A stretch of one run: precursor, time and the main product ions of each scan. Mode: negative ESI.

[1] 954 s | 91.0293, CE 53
(56.6934,0.33)
(61.8876,0.39)
(66.8021,0.43)
(91.0292,1.00)

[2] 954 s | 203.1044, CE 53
(117.9130,0.60)
(171.0205,0.74)
(171.1644,0.63)
(203.1043,1.00)

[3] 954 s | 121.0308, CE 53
(51.0421,0.10)
(83.4247,0.14)
(84.3294,0.13)
(96.7741,0.14)
(103.3924,0.12)
(121.0309,1.00)

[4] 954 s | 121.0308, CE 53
(50.5715,0.81)
(56.7574,0.74)
(58.3035,0.85)
(62.6537,0.82)
(63.0152,0.80)
(67.7010,0.79)
(75.1309,0.85)
(84.5993,0.86)
(87.0173,0.94)
(94.9429,0.89)
(106.1950,0.92)
(113.3760,1.00)

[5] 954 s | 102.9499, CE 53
(57.0344,0.38)
(59.0138,1.00)
(73.0297,0.37)
(74.9941,0.23)

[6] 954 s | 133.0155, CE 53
(59.2470,0.45)
(60.3167,0.48)
(65.7042,0.53)
(71.0140,1.00)
(86.1280,0.52)
(107.2003,0.54)
(111.2170,0.50)
(133.0161,0.51)

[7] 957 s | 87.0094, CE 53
(53.4262,0.14)
(63.5433,0.18)
(68.9998,0.16)
(79.0389,0.14)
(79.7778,0.15)
(87.0093,1.00)

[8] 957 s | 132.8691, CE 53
(57.0098,0.08)
(62.3495,0.08)
(63.1438,0.10)
(68.3362,0.09)
(72.8419,0.08)
(85.0129,0.08)
(132.8692,1.00)

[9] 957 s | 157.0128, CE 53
(50.2986,0.21)
(50.4900,0.19)
(52.5326,0.25)
(64.8817,0.21)
(76.8609,0.22)
(89.0252,1.00)
(97.3928,0.21)
(115.3227,0.24)

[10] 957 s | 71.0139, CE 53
(54.5413,0.41)
(71.0141,1.00)

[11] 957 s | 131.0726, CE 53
(58.9700,0.43)
(85.0664,1.00)
(91.9758,0.88)
(102.9896,0.88)
(131.0727,0.61)

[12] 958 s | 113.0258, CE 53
(58.2145,0.04)
(62.6039,0.04)
(68.9959,1.00)
(73.7677,0.05)
(80.3417,0.04)
(94.3747,0.04)

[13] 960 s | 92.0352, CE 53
(50.3631,0.03)
(50.7858,0.04)
(53.3696,0.04)
(74.9690,0.04)
(79.2278,0.04)
(92.0352,1.00)

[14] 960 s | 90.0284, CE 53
(51.1696,0.04)
(52.3900,0.04)
(52.7789,0.05)
(55.1114,0.05)
(55.8555,0.04)
(56.3331,0.04)
(61.8775,0.05)
(67.3175,0.05)
(67.9405,0.05)
(68.8395,0.05)
(73.1923,0.05)
(90.0284,1.00)

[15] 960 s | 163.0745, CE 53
(66.9805,0.18)
(72.0222,0.15)
(86.0463,0.25)
(87.0538,0.20)
(100.0577,1.00)
(118.0823,0.17)
(145.0508,0.38)
(151.8342,0.19)
(163.0748,0.87)

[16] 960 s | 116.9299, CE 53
(71.0504,0.28)
(73.0298,0.49)
(99.9269,1.00)
(116.9300,0.98)

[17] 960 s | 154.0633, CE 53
(68.0335,0.29)
(75.0447,0.27)
(94.0502,1.00)
(115.9185,0.34)

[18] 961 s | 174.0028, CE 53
(61.9883,1.00)
(62.0212,0.13)
(70.8864,0.14)
(97.8805,0.15)
(133.0163,0.18)

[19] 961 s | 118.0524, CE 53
(50.9447,0.56)
(51.6215,0.58)
(56.5930,0.70)
(59.3670,0.60)
(72.0094,0.80)
(74.0249,1.00)
(92.6486,0.68)

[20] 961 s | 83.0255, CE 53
(54.4676,0.49)
(68.8597,0.39)
(74.7957,0.45)
(79.1159,0.50)
(81.0214,0.59)
(83.0255,1.00)

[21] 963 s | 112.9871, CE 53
(68.9958,1.00)
(85.0302,0.06)
(112.9872,0.06)

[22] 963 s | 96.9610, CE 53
(78.9595,0.04)
(79.9578,0.30)
(86.8893,0.01)
(96.9611,1.00)

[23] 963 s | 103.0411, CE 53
(57.0344,0.31)
(59.0137,1.00)
(73.0297,0.26)
(103.0413,0.68)

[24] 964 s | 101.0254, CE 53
(51.6690,0.54)
(52.5718,0.60)
(55.9252,0.59)
(59.4531,0.56)
(71.1605,0.63)
(71.5997,0.55)
(73.0296,1.00)

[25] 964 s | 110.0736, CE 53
(80.0384,0.35)
(81.0464,0.23)
(91.9748,0.21)
(110.0737,1.00)

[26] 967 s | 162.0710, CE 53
(51.0657,0.13)
(72.0344,0.30)
(85.0427,0.15)
(99.0542,0.87)
(99.0607,0.49)
(100.0578,0.26)
(111.9256,0.17)
(144.0475,0.34)
(162.0699,1.00)

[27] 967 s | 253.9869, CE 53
(85.1202,0.37)
(93.0468,1.00)
(108.0583,0.41)
(209.9978,0.63)

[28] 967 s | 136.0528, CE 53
(51.9097,0.24)
(91.0309,0.42)
(118.0425,1.00)
(121.8322,0.34)
(136.0526,0.43)

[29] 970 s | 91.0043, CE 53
(50.5475,0.82)
(51.7769,0.76)
(52.8104,0.75)
(54.9153,0.75)
(59.8484,0.78)
(62.9205,0.89)
(75.8579,1.00)

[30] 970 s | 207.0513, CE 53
(53.8948,0.78)
(61.6379,0.81)
(89.5728,0.78)
(102.3029,1.00)
(104.2863,0.86)
(125.0349,0.90)
(136.7843,0.92)
(150.4925,0.79)
(154.3998,0.86)
(188.4327,0.91)

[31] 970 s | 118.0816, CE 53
(63.0375,0.21)
(74.0251,0.51)
(86.0460,0.34)
(87.0540,0.30)
(118.0817,1.00)

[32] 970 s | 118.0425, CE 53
(78.0954,0.62)
(86.0459,0.93)
(91.9758,0.90)
(118.0426,1.00)

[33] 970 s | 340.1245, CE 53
(55.0099,0.27)
(59.9714,0.31)
(93.0467,0.70)
(100.0577,0.67)
(154.0637,0.78)
(163.0749,1.00)
(297.8690,0.32)
(340.1253,0.74)

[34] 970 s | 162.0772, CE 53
(86.0460,0.22)
(86.0569,0.17)
(91.9733,0.15)
(99.0545,1.00)
(99.0604,0.29)
(100.0578,0.45)
(117.0782,0.21)
(144.0469,0.20)

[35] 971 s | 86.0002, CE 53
(85.0532,0.29)
(86.0003,1.00)

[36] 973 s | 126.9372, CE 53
(59.0292,0.19)
(62.8163,0.19)
(67.1202,0.24)
(79.4329,0.21)
(79.4412,0.24)
(82.9465,1.00)
(91.5115,0.26)

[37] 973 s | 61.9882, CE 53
(61.9883,1.00)

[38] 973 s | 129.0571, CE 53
(56.4499,0.29)
(60.1000,0.25)
(72.9117,0.29)
(79.1954,0.28)
(84.9437,1.00)
(87.2640,0.25)

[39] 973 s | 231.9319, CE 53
(50.2236,0.72)
(51.3122,0.67)
(53.4740,0.67)
(54.0268,0.65)
(55.0080,0.66)
(61.7994,0.78)
(63.5169,0.94)
(65.9309,0.76)
(69.3586,0.82)
(70.5727,0.81)
(79.3411,1.00)
(173.4591,0.85)

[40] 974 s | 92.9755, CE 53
(50.0020,0.64)
(56.0074,0.64)
(65.0146,0.88)
(66.0350,1.00)

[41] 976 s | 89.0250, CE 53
(71.0140,0.03)
(87.0094,0.02)
(89.0252,1.00)

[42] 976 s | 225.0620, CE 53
(63.4008,0.85)
(68.8351,0.84)
(69.4104,0.87)
(95.0969,0.85)
(95.5263,0.91)
(96.4713,0.81)
(106.4237,0.97)
(106.5427,0.83)
(112.0310,1.00)
(121.3353,0.87)
(178.6697,0.97)

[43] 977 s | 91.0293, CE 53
(62.1586,0.53)
(63.9045,0.45)
(68.9149,0.48)
(82.1213,0.51)
(88.1661,0.73)
(91.0297,1.00)

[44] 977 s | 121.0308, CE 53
(51.0843,0.11)
(52.3036,0.12)
(60.0780,0.15)
(62.6044,0.13)
(73.5157,0.16)
(78.8479,0.15)
(97.8428,0.15)
(98.7563,0.16)
(121.0308,1.00)

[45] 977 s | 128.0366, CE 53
(99.4517,0.47)
(105.8790,0.42)
(128.0367,1.00)

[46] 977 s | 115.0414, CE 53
(68.3915,1.00)
(84.8192,0.98)

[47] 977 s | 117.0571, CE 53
(59.0138,0.43)
(73.0297,0.67)
(91.9757,0.37)
(99.9268,1.00)
(117.0568,0.33)

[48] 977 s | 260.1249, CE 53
(51.1051,0.40)
(56.1399,0.43)
(63.7990,0.44)
(65.5848,0.40)
(74.1254,0.47)
(88.8876,0.47)
(91.9731,0.72)
(131.0839,1.00)
(194.7518,0.47)
(204.6370,0.53)
(234.6937,0.48)

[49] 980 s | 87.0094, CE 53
(70.0947,0.25)
(79.3067,0.23)
(79.8167,0.27)
(87.0094,1.00)

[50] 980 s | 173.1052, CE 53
(91.9762,0.03)
(131.0839,1.00)
(154.9486,0.07)
(173.1051,0.08)

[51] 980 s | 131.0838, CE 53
(61.9472,0.26)
(85.0664,0.41)
(120.9056,0.30)
(131.0841,1.00)

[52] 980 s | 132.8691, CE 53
(50.1182,0.29)
(58.2518,0.36)
(96.1406,0.36)
(132.8696,1.00)

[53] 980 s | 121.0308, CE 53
(50.0157,0.31)
(60.1503,0.30)
(61.5185,0.31)
(63.3726,0.32)
(65.8662,0.38)
(94.0307,1.00)

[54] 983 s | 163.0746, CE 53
(72.0344,0.27)
(86.0464,0.13)
(87.0538,0.22)
(100.0576,1.00)
(137.8783,0.12)
(145.0510,0.37)
(163.0749,0.82)

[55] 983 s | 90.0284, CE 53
(55.4291,0.05)
(73.9752,0.05)
(90.0284,1.00)

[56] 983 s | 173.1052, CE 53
(61.9882,0.52)
(91.9779,0.05)
(131.0838,0.45)
(132.0876,1.00)

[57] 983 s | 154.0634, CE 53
(91.9744,0.37)
(93.0470,0.52)
(94.0500,1.00)
(138.0399,0.38)

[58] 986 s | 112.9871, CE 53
(68.9957,1.00)

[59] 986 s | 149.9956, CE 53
(58.7724,0.62)
(62.2237,0.59)
(68.7404,0.71)
(91.9722,1.00)
(91.9775,0.84)
(123.8008,0.78)
(132.2856,0.82)

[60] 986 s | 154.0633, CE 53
(51.3541,0.17)
(61.1044,0.19)
(66.2645,0.22)
(71.0222,0.21)
(74.7117,0.21)
(83.2875,0.22)
(114.0577,1.00)
(124.8605,0.23)
(134.5565,0.23)

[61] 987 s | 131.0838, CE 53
(91.9737,1.00)
(91.9790,0.33)
(100.9186,0.31)
(120.9001,0.32)
(128.1447,0.28)

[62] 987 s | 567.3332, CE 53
(63.2762,0.24)
(67.3050,0.20)
(68.4284,0.23)
(79.1474,0.24)
(93.2214,0.28)
(129.2321,0.27)
(131.0839,1.00)
(173.1039,0.32)
(205.8654,0.25)
(241.3362,0.31)

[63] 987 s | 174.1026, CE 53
(131.0839,0.34)
(132.0877,1.00)
(157.0827,0.04)

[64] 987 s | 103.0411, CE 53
(57.0344,0.30)
(59.0138,1.00)
(65.9185,0.17)
(73.0296,0.33)
(103.0412,0.55)

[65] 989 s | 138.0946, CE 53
(50.2998,0.09)
(51.5377,0.10)
(69.1455,0.09)
(86.4502,0.09)
(91.3406,0.10)
(91.9731,0.24)
(91.9782,0.11)
(113.5518,0.10)
(138.0947,1.00)

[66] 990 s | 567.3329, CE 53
(91.9749,0.74)
(131.0839,0.99)
(462.7206,0.88)
(479.5302,1.00)

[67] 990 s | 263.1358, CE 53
(52.1949,0.76)
(58.5866,0.73)
(64.5779,0.80)
(85.9265,0.80)
(95.2237,0.86)
(115.1043,1.00)

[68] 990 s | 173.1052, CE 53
(90.9719,0.07)
(91.9726,0.15)
(91.9785,0.12)
(102.8671,0.07)
(103.9206,0.06)
(104.8973,0.06)
(118.9676,0.12)
(122.1630,0.06)
(132.0875,0.25)
(133.0885,1.00)
(134.9366,0.07)
(146.9626,0.08)

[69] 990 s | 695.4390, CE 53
(64.0768,0.11)
(91.9755,0.21)
(131.0838,1.00)
(173.1057,0.49)
(192.1274,0.14)
(246.9508,0.13)
(255.9781,0.13)
(322.1539,0.14)
(485.2805,0.12)
(632.7401,0.14)
(652.2507,0.13)

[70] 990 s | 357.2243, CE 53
(50.6439,0.75)
(61.2480,0.68)
(67.5633,0.71)
(89.3398,0.85)
(91.9770,0.94)
(138.3434,0.82)
(207.7012,0.78)
(221.8844,0.84)
(223.9658,1.00)

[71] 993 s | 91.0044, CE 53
(52.1415,0.79)
(64.5145,0.78)
(68.6272,0.75)
(76.4406,1.00)

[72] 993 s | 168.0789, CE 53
(60.3341,0.81)
(75.5757,0.90)
(86.2006,0.91)
(92.7529,0.95)
(133.5549,1.00)
(143.4519,0.96)

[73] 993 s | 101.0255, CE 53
(61.6583,0.57)
(68.9800,0.58)
(73.0300,1.00)
(78.9374,0.60)

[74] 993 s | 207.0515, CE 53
(50.5282,0.79)
(51.1121,0.70)
(81.8598,0.96)
(124.5316,0.87)
(131.4111,0.93)
(160.4285,1.00)
(167.0925,0.94)

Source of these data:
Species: Rattus norvegicus
Instrument: Thermo Q Exactive Orbitrap
Study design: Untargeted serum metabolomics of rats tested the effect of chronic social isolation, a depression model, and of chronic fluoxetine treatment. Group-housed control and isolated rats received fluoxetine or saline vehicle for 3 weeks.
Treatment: vehicle (saline)
Health: control (group housed)
Time: 3 weeks treatment
Material: serum
Run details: group: Control
Project: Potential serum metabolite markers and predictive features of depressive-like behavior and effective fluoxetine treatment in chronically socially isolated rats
